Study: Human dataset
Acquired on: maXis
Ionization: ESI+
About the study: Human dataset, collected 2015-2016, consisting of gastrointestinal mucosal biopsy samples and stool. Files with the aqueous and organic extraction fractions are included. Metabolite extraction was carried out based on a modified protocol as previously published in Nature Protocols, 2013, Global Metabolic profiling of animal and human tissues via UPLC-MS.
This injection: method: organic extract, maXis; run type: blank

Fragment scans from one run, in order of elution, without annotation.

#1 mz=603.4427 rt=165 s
<x>603.4417 601.5596 601.3810 600.2537 598.7640 580.7059 529.8445 467.3049 458.2479 456.3095 454.6889 453.1981 406.1075 394.8342 387.7799 370.7246 354.8725 344.0334 343.2264 313.2067 312.9042 304.9766 300.1463 294.0680 259.0030 245.1181 221.8851 220.9385 216.8535 187.1356 185.0018 162.9111 156.0159 124.0752 102.1276 95.0896</x>
<i>100 6 6 5 7 7 5 6 5 5 6 7 6 6 5 7 6 7 5 5 5 6 6 5 8 5 5 6 6 5 8 7 7 5 7 6</i>

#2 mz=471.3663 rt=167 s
<x>471.3658 469.4309 469.3779 469.3258 455.3364 453.3280 451.3494 436.3696 422.4104 407.4573 391.1012 384.8794 376.7913 373.2253 372.3785 346.7879 337.2812 331.8962 329.2217 323.1794 315.2383 281.1090 270.2835 260.0872 236.1316 222.8796 217.0072 202.9523 201.0875 197.0182 191.1089 184.9758 149.0596 142.0642 134.0974 98.9808</x>
<i>100 6 10 5 5 5 6 6 6 6 5 7 5 6 6 6 5 6 6 6 5 5 7 6 6 6 6 6 7 7 6 6 7 5 6 9</i>

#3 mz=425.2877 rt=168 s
<x>401.2696 367.3780 366.1103 365.3044 355.3243 349.2726 332.2160 331.2117 313.2034 312.3263 305.1279 301.8105 297.8229 295.1943 286.8438 285.1126 274.2062 270.2639 242.0824 238.1151 237.1193 234.9631 220.9282 199.0967 197.0544 189.0128 187.9208 184.1252 173.0176 147.0496 145.0581 144.0710 140.9245 136.0612 128.9748 128.0599</x>
<i>36 26 27 32 28 33 43 99 100 29 26 29 29 53 31 32 30 26 27 34 29 34 30 27 29 28 30 28 34 33 30 33 32 25 34 28</i>

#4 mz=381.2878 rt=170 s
<x>366.4041 359.2404 342.2361 338.3319 303.2949 297.1338 280.2950 279.1280 268.0190 267.0536 252.8630 242.2703 239.1062 219.2125 214.2477 197.0571 191.1732 177.0150 176.0354 173.0911 173.0702 170.1442 167.1514 162.9934 161.1261 156.1714 156.1341 150.1226 142.1170 135.1122 125.0953 125.0174 111.0319 107.0865 100.0727 93.0699</x>
<i>41 56 40 100 74 39 39 41 46 38 42 39 46 41 54 38 39 45 38 38 41 44 50 41 38 43 43 52 46 53 48 38 46 63 44 43</i>

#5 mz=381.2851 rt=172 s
<x>363.3094 361.2040 360.2338 356.2007 331.2260 321.3057 314.1908 303.2961 290.8813 281.0093 279.2627 277.0944 270.3102 254.2543 254.1371 245.8775 242.2751 238.0425 214.2424 212.2327 208.0172 207.2038 195.1187 190.1472 186.0660 180.1085 173.0875 165.0804 135.1065 129.0449 123.1104 121.0044 118.9121 111.0333 105.0676 104.1050</x>
<i>37 36 40 46 37 38 46 59 48 43 41 39 47 48 38 37 57 36 100 43 58 40 39 45 44 39 37 37 38 78 35 46 42 39 52 43</i>

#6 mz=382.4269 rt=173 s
<x>382.4286 380.3206 377.1986 365.2838 344.0565 324.3017 309.2699 295.1934 295.1103 271.9398 268.9357 267.1555 244.2932 230.9168 224.0454 215.2490 214.2451 212.2267 211.9198 192.9090 191.1406 186.2150 185.0000 164.9270 151.1536 144.0635 135.1143 127.0249 125.0963 121.0983 113.0151 109.0965 107.0837 105.0684 103.0125 102.1316</x>
<i>100 6 5 5 7 6 7 6 7 6 5 5 7 7 7 11 8 5 6 5 6 7 5 5 5 10 7 6 6 6 9 6 6 5 5 8</i>

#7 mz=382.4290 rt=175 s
<x>382.4305 380.2343 365.2852 362.2408 354.3581 344.9802 342.2387 341.2429 331.2087 323.2013 322.8547 313.1892 305.8338 289.9910 284.1242 260.8070 255.1274 251.0889 245.9903 241.0829 218.1115 214.2446 205.0610 205.0410 187.0683 186.2102 184.0735 165.8684 164.9302 152.0916 129.0294 127.0276 123.1116 121.0965 111.0336 109.0963</x>
<i>100 8 8 9 10 8 12 9 7 12 9 8 9 10 10 7 7 8 8 8 8 15 10 9 11 9 14 10 9 9 9 7 10 10 8 8</i>

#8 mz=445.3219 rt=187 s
<x>445.3184 443.7703 443.3232 443.2725 402.3320 357.6722 353.2681 351.8166 351.1234 341.2300 317.9352 312.8691 309.1427 295.1089 294.1327 292.0907 291.9514 291.0961 278.1133 277.1114 277.0735 266.9258 265.9977 255.0603 248.9793 230.0898 202.9641 195.9041 193.0074 186.9116 184.8902 170.0577 168.8983 162.9046 144.1091 111.0453</x>
<i>100 9 32 22 9 8 8 9 9 11 9 10 12 8 10 10 10 10 9 23 9 10 10 8 8 10 9 8 12 9 20 11 13 8 12 11</i>

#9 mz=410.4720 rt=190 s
<x>410.4684 408.3542 408.2782 408.1778 378.1140 360.2443 357.7848 336.0867 327.0703 326.2691 323.2135 304.8139 299.3551 298.2212 297.1066 270.8707 264.8973 259.8935 251.1933 249.1747 243.1183 242.2900 240.2628 217.8795 215.2497 214.2581 210.1849 204.8900 188.8885 186.0091 176.0868 164.9256 148.0316 107.9664 82.9543 59.0121</x>
<i>100 13 7 7 9 9 8 9 7 11 6 8 7 10 7 7 8 8 7 7 8 15 9 8 9 12 8 10 8 6 7 8 7 11 7 8</i>

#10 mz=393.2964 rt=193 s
<x>393.2945 350.1778 347.1796 328.1785 327.1529 313.8864 313.1588 309.1255 296.1578 295.1705 285.8635 280.8310 257.1002 235.0381 223.9153 215.9006 214.8708 213.8579 210.8800 206.9810 199.0060 189.1126 189.0087 185.9820 184.9938 181.0060 170.9982 165.0291 160.9912 159.0299 152.9918 150.0248 149.0229 148.0921 141.0678 127.9783</x>
<i>7 9 7 14 7 9 9 7 8 8 10 8 7 7 8 7 8 10 7 7 8 11 9 7 7 8 7 8 8 9 8 10 100 7 7 10</i>

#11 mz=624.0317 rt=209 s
<x>622.0285 558.0148 540.0051 477.9867 393.9690</x>
<i>100 5 13 6 4</i>

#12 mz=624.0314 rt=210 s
<x>622.0289 558.0160 540.0051 477.9885</x>
<i>100 5 14 6</i>

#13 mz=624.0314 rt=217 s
<x>622.0287 558.0156 540.0046 477.9886</x>
<i>100 5 16 6</i>

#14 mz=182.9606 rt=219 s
<x>174.9227 171.0768 162.9720 159.9716 159.9461 155.1061 152.9032 144.8658 142.9600 141.9575 140.9662 139.9837 137.9637 131.9735 130.9411 127.9412 126.9685 126.9033 122.0707 118.9417 117.9776 117.9430 116.9718 113.9641 109.9771 107.0738 101.9390 100.9281 99.9677 99.9368 98.9602 97.9689 97.9330 96.9362 94.0496 53.9780</x>
<i>8 8 10 8 9 8 7 8 10 42 8 7 9 13 8 19 16 7 7 33 8 7 49 17 10 10 7 19 8 7 29 100 10 7 7 9</i>

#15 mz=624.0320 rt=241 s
<x>622.0287 540.0046 477.9879</x>
<i>100 11 4</i>

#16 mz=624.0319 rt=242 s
<x>622.0286 558.0151 540.0040 477.9879</x>
<i>100 5 13 6</i>

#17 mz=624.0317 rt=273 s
<x>622.0284 558.0143 540.0038 477.9875</x>
<i>100 5 12 5</i>

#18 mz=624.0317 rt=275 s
<x>622.0283 558.0143 540.0042 477.9870</x>
<i>100 5 12 5</i>

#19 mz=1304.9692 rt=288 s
<x>1304.9661 1166.2189 1145.7811 1136.7623 1107.1267 1042.2550 1014.6271 965.9138 913.7599 906.5576 890.7425 826.9465 721.9400 713.9571 713.9451 712.9739 711.9570 703.9564 702.9616 702.0590 701.9573 701.7181 685.9451 683.9415 681.9496 665.5112 664.5731 623.0392 622.0228 582.0468 562.3759 560.3507 437.0846 318.1293 222.1334 111.1221</x>
<i>14 8 8 10 7 6 6 6 11 7 8 7 6 14 10 7 32 30 23 10 100 7 9 22 7 9 9 13 8 7 8 6 7 7 7 8</i>

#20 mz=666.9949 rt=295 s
<x>623.0304 622.0258 540.0058 477.9917</x>
<i>17 100 14 5</i>

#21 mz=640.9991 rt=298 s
<x>641.0042 630.9873 604.0022 602.0174 583.0256 572.5425 565.3119 559.9556 554.2128 543.1683 542.7514 541.9968 539.9943 520.0517 518.0118 511.6137 496.6888 485.9293 480.0040 477.2353 457.8727 455.9888 438.8652 422.1863 413.9720 411.3594 407.9838 389.1662 351.9832 309.9570 245.9587 228.8645 225.1627 206.9660 197.0054 174.0532</x>
<i>14 16 13 100 12 13 11 11 12 15 13 10 20 11 12 11 11 10 13 10 11 13 11 10 11 10 10 11 11 11 13 10 10 13 13 10</i>

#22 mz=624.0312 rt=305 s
<x>622.0282 558.0132 540.0034 477.9868</x>
<i>100 4 12 6</i>

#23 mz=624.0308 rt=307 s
<x>622.0283 558.0132 540.0040 477.9873</x>
<i>100 4 12 5</i>

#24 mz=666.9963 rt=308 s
<x>624.0186 623.0253 622.0242 558.0107 540.0054 519.9893 455.9961</x>
<i>5 23 100 8 15 4 4</i>

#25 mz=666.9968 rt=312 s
<x>623.0291 622.0263 540.0074</x>
<i>26 100 12</i>

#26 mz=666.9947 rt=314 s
<x>623.0281 622.0243 602.0164 558.0127 540.0027 393.9869</x>
<i>23 100 8 6 13 4</i>

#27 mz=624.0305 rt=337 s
<x>622.0284 558.0139 540.0040 477.9873</x>
<i>100 4 11 5</i>

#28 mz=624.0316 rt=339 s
<x>622.0284 540.0040 477.9864</x>
<i>100 13 4</i>

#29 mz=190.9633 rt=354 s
<x>190.9618 175.9545 174.9536 173.9707 173.9545 172.9569 166.9135 164.9662 162.9761 160.1115 152.9963 151.9164 147.0726 147.0219 146.9569 145.9633 144.9594 141.0013 139.0044 137.0636 136.0903 135.0464 128.9400 126.9959 126.9635 121.9663 120.0408 111.0004 109.9873 108.9870 105.9862 105.0734 98.9584 97.9701 94.0842 90.9047</x>
<i>17 32 46 18 13 100 15 9 17 8 10 10 8 10 13 13 27 8 11 8 9 12 12 14 10 11 9 8 8 19 8 8 8 10 9 9</i>

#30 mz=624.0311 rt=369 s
<x>622.0286 558.0143 540.0046 477.9878</x>
<i>100 4 13 6</i>
